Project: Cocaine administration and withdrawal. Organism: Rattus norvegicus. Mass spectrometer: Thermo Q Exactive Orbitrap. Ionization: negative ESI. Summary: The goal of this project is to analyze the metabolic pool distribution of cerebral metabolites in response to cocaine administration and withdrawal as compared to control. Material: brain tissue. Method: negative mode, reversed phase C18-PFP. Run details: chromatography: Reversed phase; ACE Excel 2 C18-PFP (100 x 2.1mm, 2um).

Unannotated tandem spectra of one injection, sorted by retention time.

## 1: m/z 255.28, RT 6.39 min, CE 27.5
ms2 = {236.88: 1.00, 254.93: 0.16, 210.91: 0.06, 237.80: 0.04, 255.61: 0.03}

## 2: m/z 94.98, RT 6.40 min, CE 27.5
ms2 = {94.84: 1.00, 65.10: 0.01}

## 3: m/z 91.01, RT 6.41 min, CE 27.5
ms2 = {90.96: 1.00, 71.01: 0.07, 58.98: 0.04, 88.99: 0.03}

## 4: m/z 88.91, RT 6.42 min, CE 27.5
ms2 = {88.91: 1.00, 59.09: 0.01}

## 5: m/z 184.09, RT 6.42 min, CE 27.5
ms2 = {139.02: 1.00, 89.07: 0.57, 164.91: 0.48, 140.11: 0.22, 140.98: 0.20, 68.98: 0.14, 109.09: 0.10, 165.63: 0.09, 123.12: 0.09, 101.13: 0.09, 153.48: 0.08, 110.88: 0.08, 125.10: 0.08, 168.85: 0.08}

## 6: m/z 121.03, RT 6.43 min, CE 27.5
ms2 = {120.91: 1.00, 77.06: 0.04}

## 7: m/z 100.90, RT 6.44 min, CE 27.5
ms2 = {100.89: 1.00, 56.87: 0.10}

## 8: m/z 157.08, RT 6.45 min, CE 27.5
ms2 = {157.04: 1.00, 138.98: 0.10, 113.00: 0.05, 137.94: 0.02, 129.02: 0.01, 114.13: 0.01, 59.08: 0.01}

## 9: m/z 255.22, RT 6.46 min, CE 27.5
ms2 = {236.88: 1.00, 254.89: 0.13, 210.77: 0.06, 247.11: 0.04}

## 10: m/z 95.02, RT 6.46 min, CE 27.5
ms2 = {95.00: 1.00, 94.18: 0.08}

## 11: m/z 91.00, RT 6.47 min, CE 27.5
ms2 = {90.91: 1.00, 70.95: 0.06, 59.01: 0.05, 88.89: 0.04}

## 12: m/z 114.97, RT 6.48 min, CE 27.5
ms2 = {115.05: 1.00, 70.93: 0.02, 97.02: 0.01}
